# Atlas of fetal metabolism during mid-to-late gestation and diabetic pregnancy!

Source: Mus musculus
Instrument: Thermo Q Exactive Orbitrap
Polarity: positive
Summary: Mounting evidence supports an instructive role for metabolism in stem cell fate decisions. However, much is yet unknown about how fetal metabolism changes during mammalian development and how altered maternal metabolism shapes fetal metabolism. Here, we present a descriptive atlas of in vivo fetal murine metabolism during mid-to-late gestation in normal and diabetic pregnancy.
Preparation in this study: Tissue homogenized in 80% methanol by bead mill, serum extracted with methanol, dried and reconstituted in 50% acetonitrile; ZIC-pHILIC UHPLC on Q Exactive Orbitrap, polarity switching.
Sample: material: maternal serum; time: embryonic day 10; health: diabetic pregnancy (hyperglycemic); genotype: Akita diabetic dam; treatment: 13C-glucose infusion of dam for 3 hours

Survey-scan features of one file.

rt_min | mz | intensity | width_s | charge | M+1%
2.57 | 469.1925 | 5.4e4 | 12 | - | -
2.57 | 177.0654 | 5.0e4 | 33 | - | -
2.57 | 391.2825 | 4.9e4 | 151 | - | -
2.57 | 71.0852 | 3.7e4 | 36 | - | -
2.62 | 404.3255 | 3.6e5 | 21 | 1 | 30
2.62 | 154.0493 | 1.8e5 | 30 | - | -
2.62 | 130.0860 | 1.5e5 | 37 | - | -
2.62 | 609.3427 | 1.4e5 | 27 | 1 | 33
2.62 | 304.2987 | 1.4e5 | 37 | - | -
2.62 | 136.0389 | 1.3e5 | 24 | - | -
2.62 | 127.0500 | 1.0e5 | 30 | - | -
2.62 | 164.0536 | 8.0e4 | 46 | - | -
2.62 | 175.0473 | 7.0e4 | 27 | - | -
2.62 | 481.4709 | 4.6e4 | 12 | - | -
2.67 | 150.0579 | 1.9e5 | 33 | - | -
2.67 | 429.3130 | 1.6e5 | 37 | 1 | 29
2.67 | 124.0966 | 1.3e5 | 24 | - | -
2.67 | 123.0697 | 1.3e5 | 24 | - | -
2.67 | 159.1123 | 1.2e5 | 55 | - | -
2.67 | 443.3285 | 1.0e5 | 45 | - | -
2.67 | 124.0522 | 8.4e4 | 27 | - | -
2.67 | 280.2498 | 7.5e4 | 18 | - | -
2.67 | 402.3098 | 6.1e4 | 18 | - | -
2.67 | 212.0311 | 4.9e4 | 27 | - | -
2.67 | 153.0440 | 4.9e4 | 24 | - | -
2.72 | 434.3358 | 1.2e5 | 28 | - | -
2.72 | 88.0759 | 6.5e4 | 25 | - | -
2.72 | 197.0566 | 4.5e4 | 12 | - | -
2.77 | 262.0231 | 3.8e5 | 37 | - | -
2.77 | 188.0912 | 2.9e5 | 52 | - | -
2.77 | 176.0370 | 2.4e5 | 42 | - | -
2.77 | 176.1276 | 1.6e5 | 36 | - | -
2.77 | 116.0705 | 9.1e4 | 70 | - | -
2.77 | 203.1269 | 7.8e4 | 45 | - | -
2.77 | 190.0492 | 6.3e4 | 45 | - | -
2.77 | 205.0636 | 5.5e4 | 36 | - | -
2.77 | 154.0969 | 5.1e4 | 30 | - | -
2.77 | 123.0417 | 4.6e4 | 25 | - | -
2.77 | 164.1276 | 4.2e4 | 34 | - | -
2.77 | 291.1904 | 3.9e4 | 25 | - | -
2.77 | 154.0439 | 3.2e4 | 73 | - | -
2.82 | 233.0912 | 2.2e5 | 40 | - | -
2.82 | 146.0807 | 2.2e5 | 46 | - | -
2.82 | 178.0527 | 1.0e5 | 55 | - | -
2.82 | 634.3303 | 6.9e4 | 37 | - | -
2.82 | 125.0707 | 5.6e4 | 236 | - | -
2.82 | 160.0422 | 5.5e4 | 34 | - | -
2.82 | 204.0684 | 5.4e4 | 74 | - | -
2.82 | 212.0834 | 5.3e4 | 37 | - | -
2.82 | 122.0810 | 4.4e4 | 115 | - | -
2.82 | 330.1688 | 4.1e4 | 60 | - | -
2.82 | 250.0926 | 4.0e4 | 28 | - | -
2.82 | 146.9799 | 3.0e4 | 109 | - | -
2.87 | 282.3346 | 1.9e5 | 28 | - | -
2.87 | 210.1342 | 1.3e5 | 28 | - | -
2.87 | 206.0841 | 1.2e5 | 28 | - | -
2.87 | 244.9965 | 1.0e5 | 37 | - | -
2.87 | 220.1359 | 7.6e4 | 43 | - | -
2.87 | 190.0858 | 6.1e4 | 31 | - | -
2.87 | 518.3372 | 6.0e4 | 13 | - | -
2.87 | 160.1076 | 4.2e4 | 25 | - | -
2.87 | 427.2972 | 3.5e4 | 27 | - | -
2.87 | 127.0387 | 3.5e4 | 16 | - | -
2.87 | 900.7947 | 3.4e4 | 47 | 1 | 74
2.87 | 183.1011 | 2.7e4 | 47 | - | -
2.93 | 148.1327 | 3.1e5 | 37 | 1 | 10
2.93 | 380.0854 | 2.2e5 | 49 | - | -
2.93 | 139.0498 | 8.6e4 | 73 | - | -
2.93 | 425.3358 | 7.0e4 | 28 | - | -
2.93 | 157.0854 | 4.5e4 | 47 | - | -
2.93 | 170.0806 | 4.3e4 | 37 | - | -
2.93 | 189.0945 | 3.4e4 | 25 | - | -
2.93 | 192.1706 | 3.2e4 | 19 | - | -
2.98 | 282.4042 | 3.4e5 | 18 | 1 | 19
2.98 | 282.3263 | 3.3e5 | 22 | - | -
2.98 | 271.0736 | 3.0e5 | 40 | 1 | 13
2.98 | 142.0859 | 1.8e5 | 37 | - | -
2.98 | 212.1028 | 7.9e4 | 37 | - | -
2.98 | 109.0318 | 6.8e4 | 19 | - | -
2.98 | 118.1225 | 4.9e4 | 28 | - | -
2.98 | 85.0651 | 3.1e4 | 31 | - | -
2.98 | 234.0948 | 2.9e4 | 37 | - | -
2.98 | 232.1172 | 2.9e4 | 74 | - | -
2.98 | 219.0791 | 2.7e4 | 31 | - | -
3.03 | 282.2942 | 3.6e5 | 12 | 1 | 18
3.03 | 282.1477 | 3.1e5 | 34 | - | -
3.03 | 286.1022 | 1.5e5 | 38 | - | -
3.03 | 282.2433 | 1.1e5 | 19 | - | -
3.03 | 231.1330 | 9.4e4 | 52 | - | -
3.03 | 400.2425 | 9.3e4 | 144 | - | -
3.03 | 282.3080 | 8.4e4 | 22 | - | -
3.03 | 144.9817 | 5.6e4 | 123 | - | -
3.03 | 229.0810 | 4.9e4 | 28 | - | -
3.03 | 240.1011 | 3.4e4 | 31 | - | -
3.03 | 138.1273 | 3.1e4 | 31 | - | -
3.08 | 169.0603 | 2.3e5 | 47 | - | -
3.08 | 168.1014 | 1.9e5 | 37 | - | -
3.08 | 168.0651 | 1.5e5 | 28 | - | -
3.08 | 151.0610 | 6.2e4 | 44 | - | -
3.08 | 510.3525 | 4.9e4 | 19 | - | -
3.08 | 151.1113 | 4.7e4 | 92 | - | -
3.08 | 101.0711 | 3.7e4 | 183 | - | -
3.08 | 185.1279 | 3.3e4 | 19 | - | -
3.08 | 208.0632 | 3.2e4 | 47 | - | -
3.08 | 150.0546 | 3.2e4 | 19 | - | -
3.08 | 102.0913 | 3.1e4 | 128 | - | -
3.08 | 285.1322 | 2.5e4 | 28 | - | -
3.13 | 219.0176 | 1.6e5 | 41 | - | -
3.13 | 154.0607 | 6.0e4 | 50 | - | -
3.13 | 276.1797 | 3.9e4 | 74 | - | -
3.13 | 207.1584 | 3.9e4 | 262 | - | -
3.13 | 236.0441 | 3.4e4 | 34 | - | -
3.13 | 208.0963 | 3.2e4 | 31 | - | -
3.18 | 283.1027 | 6.7e4 | 34 | - | -
3.18 | 113.0345 | 6.2e4 | 37 | - | -
3.18 | 282.2105 | 4.4e4 | 16 | - | -
3.18 | 240.9994 | 4.2e4 | 28 | - | -
3.18 | 172.1690 | 3.0e4 | 19 | - | -
3.18 | 302.1587 | 1.8e4 | 28 | - | -
3.24 | 221.0146 | 4.9e4 | 34 | - | -
3.24 | 192.0648 | 3.3e4 | 31 | - | -
3.24 | 165.1130 | 2.8e4 | 213 | - | -
3.24 | 177.1115 | 2.4e4 | 90 | - | -
3.29 | 223.1070 | 1.8e5 | 31 | 1 | 13
3.29 | 309.1432 | 6.3e4 | 32 | - | -
3.29 | 228.0620 | 5.3e4 | 25 | - | -
3.29 | 134.0808 | 3.7e4 | 32 | - | -
3.29 | 160.0752 | 3.0e4 | 35 | - | -
3.29 | 163.0530 | 1.9e4 | 74 | - | -
3.34 | 276.1947 | 6.8e4 | 135 | - | -
3.34 | 188.0700 | 4.9e4 | 35 | - | -
3.34 | 244.0362 | 3.0e4 | 22 | - | -
3.34 | 434.0370 | 2.6e4 | 68 | - | -
3.40 | 190.1068 | 3.4e5 | 156 | - | -
3.40 | 224.0909 | 1.8e5 | 44 | 1 | 11
3.40 | 217.1176 | 1.3e5 | 54 | - | -
3.40 | 256.1646 | 1.0e5 | 141 | - | -
3.40 | 150.1121 | 6.2e4 | 44 | - | -
3.40 | 253.2630 | 4.1e4 | 48 | - | -
3.40 | 228.2677 | 4.0e4 | 51 | - | -
3.40 | 226.1276 | 3.7e4 | 39 | - | -
3.40 | 415.2971 | 3.0e4 | 16 | - | -
3.40 | 262.1923 | 2.0e4 | 36 | - | -
3.40 | 189.0688 | 2.0e4 | 32 | - | -
3.40 | 256.0580 | 1.9e4 | 39 | - | -
3.45 | 234.1498 | 3.6e4 | 39 | - | -
3.45 | 257.1122 | 3.6e4 | 35 | - | -
3.45 | 217.0813 | 2.2e4 | 55 | - | -
3.45 | 202.0525 | 1.8e4 | 22 | - | -
3.45 | 246.0729 | 1.5e4 | 19 | - | -
3.45 | 145.0491 | 1.4e4 | 16 | - | -
3.50 | 231.0832 | 5.7e4 | 29 | - | -
3.50 | 192.0867 | 5.3e4 | 22 | - | -
3.50 | 237.1225 | 2.7e4 | 42 | - | -
3.50 | 156.0415 | 2.5e4 | 16 | - | -
3.50 | 134.0094 | 2.0e4 | 26 | - | -
3.50 | 184.0963 | 1.9e4 | 39 | - | -
3.50 | 220.0816 | 1.6e4 | 26 | - | -
3.50 | 278.0543 | 1.5e4 | 16 | - | -
3.55 | 261.0278 | 1.1e5 | 42 | - | -
3.55 | 242.0990 | 1.1e5 | 39 | - | -
3.55 | 258.1075 | 9.4e4 | 33 | - | -
3.55 | 268.1030 | 5.2e4 | 35 | - | -
3.55 | 257.9797 | 4.3e4 | 22 | - | -
3.55 | 342.2007 | 3.7e4 | 58 | - | -
3.55 | 151.0862 | 3.5e4 | 26 | - | -
3.55 | 248.0690 | 3.1e4 | 13 | - | -
3.55 | 88.0219 | 2.8e4 | 39 | - | -
3.55 | 189.1129 | 2.6e4 | 165 | - | -
3.55 | 214.1542 | 2.0e4 | 33 | - | -
3.55 | 620.3145 | 1.8e4 | 16 | - | -
3.55 | 143.0699 | 1.6e4 | 32 | - | -
3.55 | 255.1217 | 1.6e4 | 22 | - | -
3.55 | 146.0596 | 1.4e4 | 19 | - | -
3.55 | 107.0703 | 1.3e4 | 16 | - | -
3.60 | 160.0963 | 1.9e5 | 133 | - | -
3.60 | 124.0391 | 5.4e4 | 36 | - | -
3.60 | 313.1743 | 5.3e4 | 130 | - | -
3.60 | 145.0967 | 4.0e4 | 61 | - | -
3.60 | 191.0479 | 3.4e4 | 32 | - | -
3.60 | 134.0435 | 2.7e4 | 19 | - | -
3.60 | 212.0735 | 2.7e4 | 52 | - | -
3.60 | 195.0733 | 2.6e4 | 32 | - | -
3.60 | 134.0676 | 2.2e4 | 19 | - | -
3.60 | 267.0965 | 1.9e4 | 23 | - | -
3.60 | 396.9145 | 1.5e4 | 29 | - | -
3.60 | 186.1063 | 1.5e4 | 45 | - | -
3.60 | 106.0864 | 1.2e4 | 16 | - | -
3.66 | 242.1127 | 1.2e5 | 36 | - | -
3.66 | 167.0445 | 4.4e4 | 33 | - | -
3.66 | 323.1799 | 1.9e4 | 29 | - | -
3.66 | 153.1269 | 1.3e4 | 26 | - | -
3.71 | 250.1275 | 3.1e5 | 36 | 1 | 24
3.71 | 213.0516 | 1.4e5 | 33 | - | -
3.71 | 126.0660 | 6.6e4 | 36 | - | -
3.71 | 384.1782 | 5.6e4 | 39 | - | -
3.71 | 212.1048 | 4.6e4 | 64 | - | -
3.71 | 90.0552 | 4.4e4 | 49 | - | -
3.71 | 253.1375 | 3.6e4 | 36 | - | -
3.71 | 245.0947 | 3.5e4 | 39 | - | -
3.71 | 136.0614 | 3.1e4 | 39 | - | -
3.71 | 165.0754 | 1.4e4 | 13 | - | -
3.71 | 218.1017 | 1.3e4 | 23 | - | -
3.71 | 160.0599 | 1.3e4 | 13 | - | -
3.71 | 197.1280 | 1.2e4 | 26 | - | -
3.71 | 227.1017 | 1.2e4 | 13 | - | -
3.77 | 139.0419 | 5.4e4 | 29 | - | -
3.77 | 271.0918 | 2.9e4 | 30 | - | -
3.77 | 179.0907 | 2.3e4 | 43 | - | -
3.77 | 217.1789 | 1.8e4 | 65 | - | -
3.83 | 218.1379 | 2.9e5 | 42 | 1 | 16
3.83 | 176.0912 | 2.2e5 | 42 | 1 | 12
3.83 | 328.1376 | 2.1e5 | 43 | - | -
3.83 | 176.0700 | 1.8e5 | 26 | 1 | 12
3.83 | 171.0758 | 1.4e5 | 45 | 1 | 12
3.83 | 259.0525 | 1.3e5 | 43 | 1 | 19
3.83 | 256.1475 | 8.5e4 | 36 | - | -
3.83 | 334.1576 | 6.6e4 | 39 | - | -
3.83 | 114.0780 | 6.5e4 | 23 | - | -
3.83 | 330.1444 | 4.6e4 | 39 | - | -
3.83 | 186.0754 | 4.4e4 | 39 | - | -
3.83 | 183.0411 | 3.1e4 | 39 | - | -
3.83 | 293.2574 | 2.9e4 | 30 | - | -
3.83 | 215.1383 | 2.8e4 | 61 | - | -
3.83 | 182.1017 | 2.3e4 | 26 | - | -
3.83 | 141.1130 | 1.3e4 | 14 | - | -
3.88 | 146.1171 | 1.1e5 | 36 | - | -
3.88 | 168.0318 | 9.1e4 | 26 | - | -
3.88 | 329.1411 | 7.9e4 | 39 | - | -
3.88 | 114.0693 | 5.2e4 | 36 | - | -
3.88 | 174.0755 | 4.2e4 | 89 | - | -
3.88 | 395.3363 | 4.2e4 | 23 | - | -
3.88 | 115.0864 | 3.7e4 | 16 | - | -
3.88 | 234.9818 | 2.9e4 | 23 | - | -
3.88 | 100.1121 | 2.7e4 | 87 | - | -
3.88 | 156.0650 | 2.3e4 | 55 | - | -
3.88 | 114.0740 | 2.2e4 | 23 | - | -
3.88 | 423.0823 | 1.5e4 | 20 | - | -
3.94 | 227.1241 | 2.0e5 | 23 | - | -
3.94 | 325.1525 | 1.8e5 | 26 | 1 | 17
3.94 | 136.0478 | 7.3e4 | 33 | - | -
3.94 | 212.0142 | 7.1e4 | 19 | - | -
3.94 | 185.0565 | 5.3e4 | 32 | - | -
3.94 | 158.0645 | 3.8e4 | 32 | - | -
3.94 | 190.0140 | 2.9e4 | 26 | - | -
3.94 | 113.0597 | 2.8e4 | 52 | - | -
3.94 | 212.1363 | 2.7e4 | 68 | - | -
3.94 | 175.0417 | 2.5e4 | 13 | - | -
3.94 | 339.1396 | 2.5e4 | 19 | - | -
3.94 | 211.9955 | 2.2e4 | 19 | - | -
3.94 | 252.1431 | 2.0e4 | 68 | - | -
3.94 | 122.0269 | 1.9e4 | 39 | - | -
3.94 | 446.0685 | 1.7e4 | 26 | - | -
3.94 | 401.1003 | 1.5e4 | 16 | - | -
3.99 | 115.0631 | 1.4e5 | 26 | - | -
3.99 | 114.0795 | 1.4e5 | 29 | - | -
3.99 | 149.0804 | 1.3e5 | 29 | - | -
3.99 | 114.0345 | 1.3e5 | 16 | - | -
3.99 | 114.0619 | 8.8e4 | 23 | - | -
3.99 | 214.0500 | 8.1e4 | 20 | - | -
3.99 | 237.0860 | 7.2e4 | 23 | - | -
3.99 | 300.1193 | 7.1e4 | 39 | - | -
3.99 | 199.1558 | 5.8e4 | 26 | 2 | 25
3.99 | 241.0419 | 5.3e4 | 36 | - | -
3.99 | 192.1048 | 4.2e4 | 29 | - | -
3.99 | 350.1195 | 3.7e4 | 49 | - | -
3.99 | 174.0577 | 3.7e4 | 52 | - | -
3.99 | 331.1478 | 3.6e4 | 43 | - | -
3.99 | 215.1019 | 2.9e4 | 71 | - | -
3.99 | 114.0491 | 2.6e4 | 23 | - | -
3.99 | 352.1964 | 2.0e4 | 26 | - | -
3.99 | 378.1295 | 1.6e4 | 19 | - | -
3.99 | 600.3533 | 1.5e4 | 13 | - | -
4.04 | 166.0618 | 3.4e5 | 16 | 1 | 9
4.04 | 166.1429 | 3.2e5 | 16 | 1 | 9
4.04 | 166.0304 | 2.2e5 | 23 | - | -
4.04 | 181.0522 | 1.5e5 | 32 | - | -
4.04 | 148.1327 | 1.4e5 | 23 | - | -
4.04 | 200.2365 | 1.2e5 | 32 | 1 | 16
4.04 | 212.0611 | 1.1e5 | 52 | - | -
4.04 | 214.0984 | 8.1e4 | 103 | - | -
4.04 | 166.1136 | 8.0e4 | 29 | - | -
4.04 | 166.0555 | 7.4e4 | 26 | - | -
4.04 | 212.1038 | 7.3e4 | 42 | - | -
4.04 | 276.1429 | 6.8e4 | 26 | - | -
4.04 | 212.0859 | 6.8e4 | 68 | - | -
4.04 | 297.1633 | 6.3e4 | 26 | - | -
4.04 | 143.1175 | 5.1e4 | 36 | - | -
4.04 | 652.3730 | 4.3e4 | 29 | 1 | 49
4.04 | 175.1072 | 3.2e4 | 36 | - | -
4.04 | 91.0536 | 3.0e4 | 32 | - | -
4.04 | 107.0491 | 3.0e4 | 19 | - | -
4.04 | 237.1952 | 2.8e4 | 97 | - | -
4.04 | 329.0037 | 2.7e4 | 225 | - | -
4.04 | 314.1584 | 2.6e4 | 16 | - | -
4.04 | 413.1218 | 2.4e4 | 36 | - | -
4.04 | 158.1116 | 2.4e4 | 16 | - | -
4.04 | 355.0918 | 2.3e4 | 16 | - | -
4.04 | 269.1485 | 2.2e4 | 22 | - | -
4.04 | 254.1223 | 1.9e4 | 16 | - | -
4.04 | 262.1428 | 1.5e4 | 20 | - | -
4.09 | 331.1636 | 3.5e5 | 16 | 1 | 22
4.09 | 166.0636 | 3.3e5 | 16 | 1 | 9
4.09 | 211.1274 | 3.1e5 | 29 | - | -
4.09 | 166.0783 | 2.8e5 | 19 | - | -
4.09 | 166.1063 | 2.5e5 | 26 | 1 | 8
4.09 | 226.0813 | 2.4e5 | 29 | 1 | 14
4.09 | 166.0800 | 2.2e5 | 19 | - | -
4.09 | 419.2040 | 2.1e5 | 29 | - | -
4.09 | 188.0674 | 2.0e5 | 19 | - | -
4.09 | 166.0931 | 1.9e5 | 23 | - | -
4.09 | 300.1734 | 1.6e5 | 26 | - | -
4.09 | 212.1298 | 1.5e5 | 26 | - | -
4.09 | 167.0830 | 1.4e5 | 19 | - | -
4.09 | 166.0915 | 1.3e5 | 26 | - | -
4.09 | 241.1537 | 1.3e5 | 133 | 1 | 14
4.09 | 404.2162 | 1.3e5 | 26 | 1 | 28
4.09 | 298.1133 | 1.2e5 | 36 | - | -
4.09 | 103.0543 | 1.1e5 | 16 | 1 | 13
4.09 | 210.0495 | 1.1e5 | 26 | - | -
4.09 | 212.0838 | 1.1e5 | 77 | - | -
4.09 | 149.0593 | 9.9e4 | 22 | - | -
4.09 | 420.2077 | 9.7e4 | 22 | 1 | 45
4.09 | 166.0952 | 9.5e4 | 22 | - | -
4.09 | 213.1339 | 8.9e4 | 26 | - | -
4.09 | 166.0577 | 8.2e4 | 22 | - | -
4.09 | 114.0980 | 8.1e4 | 19 | - | -
4.09 | 212.1751 | 8.0e4 | 32 | - | -
4.09 | 425.2240 | 7.1e4 | 29 | - | -
4.09 | 166.0762 | 7.0e4 | 22 | - | -
4.09 | 131.0488 | 6.9e4 | 19 | - | -
4.09 | 118.0650 | 6.6e4 | 22 | - | -
4.09 | 190.0857 | 6.4e4 | 19 | - | -
4.09 | 447.3566 | 6.1e4 | 19 | - | -
4.09 | 166.1154 | 5.6e4 | 29 | - | -
4.09 | 158.0957 | 5.5e4 | 29 | - | -
4.09 | 336.1905 | 5.0e4 | 22 | - | -
4.09 | 158.1395 | 4.8e4 | 29 | - | -
4.09 | 346.1303 | 4.7e4 | 19 | - | -
4.09 | 191.1100 | 4.4e4 | 126 | - | -
4.09 | 244.0624 | 4.2e4 | 26 | - | -
4.09 | 422.2140 | 3.9e4 | 22 | - | -
4.09 | 472.1797 | 3.9e4 | 19 | - | -
4.09 | 246.1326 | 3.8e4 | 111 | - | -
4.09 | 138.0545 | 3.5e4 | 39 | - | -
4.09 | 77.0383 | 3.2e4 | 19 | - | -
4.09 | 117.1021 | 3.0e4 | 42 | - | -
4.09 | 207.1124 | 2.9e4 | 16 | - | -
4.09 | 158.1238 | 2.9e4 | 29 | - | -
4.09 | 152.0371 | 2.6e4 | 26 | - | -
4.09 | 297.1434 | 2.5e4 | 42 | - | -
4.09 | 230.0996 | 2.5e4 | 49 | - | -
4.09 | 526.2160 | 2.4e4 | 13 | - | -
4.09 | 350.1348 | 2.4e4 | 16 | - | -
4.09 | 421.1358 | 2.2e4 | 29 | - | -
4.09 | 476.2582 | 2.0e4 | 19 | - | -
4.09 | 178.0351 | 1.9e4 | 49 | - | -
4.09 | 548.2946 | 1.8e4 | 16 | - | -
4.09 | 216.0658 | 1.6e4 | 52 | - | -
4.09 | 231.1155 | 1.4e4 | 42 | - | -
4.15 | 166.0276 | 2.4e5 | 16 | 1 | 9
4.15 | 166.1415 | 2.2e5 | 26 | 1 | 14
4.15 | 201.0516 | 8.2e4 | 32 | - | -
4.15 | 241.1060 | 7.3e4 | 49 | - | -
4.15 | 338.0854 | 7.3e4 | 35 | 1 | 38
4.15 | 301.1380 | 5.4e4 | 32 | - | -
4.15 | 266.1393 | 4.9e4 | 19 | - | -
4.15 | 382.1988 | 4.4e4 | 58 | - | -
4.15 | 215.0935 | 4.4e4 | 84 | - | -
4.15 | 383.2160 | 4.0e4 | 129 | - | -
4.15 | 366.1296 | 3.8e4 | 16 | - | -
4.15 | 166.0496 | 3.2e4 | 36 | - | -
4.15 | 184.1171 | 3.1e4 | 26 | - | -
4.15 | 150.0757 | 3.1e4 | 26 | - | -
4.15 | 324.1274 | 3.0e4 | 29 | - | -
4.15 | 212.1079 | 3.0e4 | 49 | - | -
4.15 | 120.0454 | 2.9e4 | 23 | - | -
4.15 | 158.1692 | 2.8e4 | 32 | - | -
4.15 | 196.1269 | 2.2e4 | 19 | - | -
4.15 | 200.0911 | 2.0e4 | 49 | - | -
4.15 | 360.0673 | 2.0e4 | 48 | - | -
4.15 | 352.1757 | 2.0e4 | 13 | - | -
4.15 | 406.1841 | 1.9e4 | 16 | - | -
4.15 | 327.1536 | 1.7e4 | 16 | - | -
4.15 | 258.1326 | 1.6e4 | 32 | - | -
4.20 | 302.1585 | 1.0e5 | 19 | - | -
4.20 | 212.0116 | 7.9e4 | 39 | - | -
4.20 | 446.2168 | 6.4e4 | 16 | - | -
4.20 | 316.1354 | 5.7e4 | 39 | 1 | 35
4.20 | 406.1318 | 3.9e4 | 16 | - | -
4.20 | 137.0371 | 3.4e4 | 16 | - | -
4.20 | 147.0759 | 2.7e4 | 19 | - | -
4.20 | 329.0827 | 2.7e4 | 16 | - | -
4.20 | 398.2199 | 2.5e4 | 32 | - | -
4.20 | 252.0527 | 2.2e4 | 16 | - | -
4.20 | 181.0854 | 2.2e4 | 39 | - | -
4.20 | 341.0957 | 2.0e4 | 35 | - | -
4.20 | 480.1599 | 1.8e4 | 19 | - | -
4.20 | 263.0880 | 1.4e4 | 36 | - | -
4.26 | 119.0702 | 2.9e5 | 23 | - | -
